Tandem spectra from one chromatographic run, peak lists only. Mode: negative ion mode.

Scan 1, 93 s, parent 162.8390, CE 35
162.8386 100
83.9997 10
59.0135 10
137.8992 10
123.1642 9
102.8695 8

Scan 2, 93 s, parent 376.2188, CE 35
59.0134 100
336.9468 75
92.9275 67
54.0168 64
151.9788 63
72.0306 57

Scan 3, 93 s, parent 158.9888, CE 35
59.0135 100
61.0176 5
116.9280 5
60.0167 4

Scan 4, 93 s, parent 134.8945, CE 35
134.8942 100
99.9254 40
59.0134 3
81.9451 2
67.0213 2
98.0872 2
65.0306 2

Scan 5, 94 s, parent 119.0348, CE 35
59.0135 100

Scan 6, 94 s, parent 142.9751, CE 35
59.0135 100

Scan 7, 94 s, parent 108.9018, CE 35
108.9014 100
69.0716 51
53.1849 41
66.3255 41
97.1692 41
84.3797 40
52.3903 38
91.1799 38
74.6722 37
56.4895 36
86.6297 35
67.3868 35
57.3866 33
70.0321 32

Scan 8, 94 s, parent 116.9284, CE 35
99.9254 100
116.9282 85
59.0133 14
114.1177 5

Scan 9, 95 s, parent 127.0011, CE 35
59.0135 100
83.0497 12
66.8035 12
50.8173 11
84.4259 10

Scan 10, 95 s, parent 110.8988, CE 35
100.9011 100
75.9098 80
51.0609 79
102.1652 75

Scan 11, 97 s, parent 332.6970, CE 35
108.9016 100
110.8986 61
100.9713 3
92.0902 3
123.0681 3
91.1012 3

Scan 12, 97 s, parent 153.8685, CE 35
153.8680 100
150.9903 36
129.9724 34
122.0016 34
62.9909 33
138.8968 32

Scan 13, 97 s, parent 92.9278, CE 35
92.9275 100
59.0134 39
65.0142 36
58.6322 34
69.4734 32
53.1895 32
63.3208 29
66.2513 28
65.5453 27

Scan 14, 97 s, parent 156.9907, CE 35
59.0135 100

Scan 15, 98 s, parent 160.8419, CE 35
160.8417 100
99.0084 91
71.0135 88

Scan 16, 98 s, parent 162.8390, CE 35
162.8384 100
111.2289 6
81.6022 6
92.0180 6
98.1561 5
80.1448 5
156.0330 5

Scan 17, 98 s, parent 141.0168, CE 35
59.0135 100

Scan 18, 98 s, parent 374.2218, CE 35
164.0574 100
338.1115 80
59.0134 64
92.9274 46
165.1871 40
177.0172 39
199.1135 39
217.7916 39
188.0715 38
69.0920 37
55.0247 36

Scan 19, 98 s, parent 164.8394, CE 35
164.8376 100
63.0421 25
71.0919 18
71.9548 18

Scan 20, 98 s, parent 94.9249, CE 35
79.9568 100
94.9245 49
71.0163 32

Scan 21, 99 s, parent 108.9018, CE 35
108.9015 100
59.3283 14
77.2042 13

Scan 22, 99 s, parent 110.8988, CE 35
110.8987 100
106.0038 21
85.9115 19
64.9529 19
66.0745 16

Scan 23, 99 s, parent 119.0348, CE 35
59.0135 100

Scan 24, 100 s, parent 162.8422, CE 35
162.8383 100
121.9069 11
68.9884 10
136.8266 9

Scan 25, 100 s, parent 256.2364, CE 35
108.9015 100
256.2360 84
219.8448 16
234.9518 7
206.2594 6
67.9154 6

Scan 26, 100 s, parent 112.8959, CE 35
104.5114 100
68.9953 96
112.8960 95
95.9516 92
53.7018 87
57.1931 86
56.7352 79

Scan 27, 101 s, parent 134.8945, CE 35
134.8942 100
99.9254 40
59.0134 2
96.9937 2
66.9231 1
110.0611 1
69.9563 1

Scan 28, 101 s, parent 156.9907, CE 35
59.0135 100

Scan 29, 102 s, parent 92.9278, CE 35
92.9274 100
65.0141 57
90.9074 39
80.9284 35

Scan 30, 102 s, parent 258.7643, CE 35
108.9015 100
110.8986 96
77.9925 11
66.0589 9

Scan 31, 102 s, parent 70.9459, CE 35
68.8612 100
55.9355 97
57.5935 94
54.2719 89
60.0610 82
52.7414 81
63.0116 80

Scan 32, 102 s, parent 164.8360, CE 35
164.8375 100
121.0292 46
160.0365 31
71.9110 26
90.9672 24

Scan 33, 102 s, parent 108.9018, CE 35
108.9016 100
67.8201 18
59.6479 17
50.0953 16
84.5341 16
50.2478 15
84.7038 14
81.5548 13
51.0623 13
58.8173 13

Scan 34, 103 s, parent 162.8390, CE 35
162.8383 100
51.3220 12
89.7160 12
145.5674 12
100.6896 11
72.2359 11
89.3744 11
93.8990 10
102.4545 10

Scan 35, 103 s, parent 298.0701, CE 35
73.0292 100
100.0398 97
183.0115 83
254.1966 82
261.8361 79

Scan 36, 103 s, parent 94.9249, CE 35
94.9248 100
51.0585 47
69.0164 45
89.1043 44

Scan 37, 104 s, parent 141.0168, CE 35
59.0135 100
70.9456 5

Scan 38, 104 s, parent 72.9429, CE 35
69.0563 100
65.6664 81
56.6056 75

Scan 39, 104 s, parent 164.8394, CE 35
164.8364 100
121.0288 52
93.8464 28
155.9901 27
124.8074 25
121.2674 24
141.7558 24
74.3127 23
108.1886 23

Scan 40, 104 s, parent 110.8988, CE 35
110.8985 100
68.0138 26
64.9378 23

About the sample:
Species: Vibrio cholerae
Instrument: Thermo Fusion Orbitrap
Strain: N16961 background
Material: bacterial cells
Method: hilic neg
Run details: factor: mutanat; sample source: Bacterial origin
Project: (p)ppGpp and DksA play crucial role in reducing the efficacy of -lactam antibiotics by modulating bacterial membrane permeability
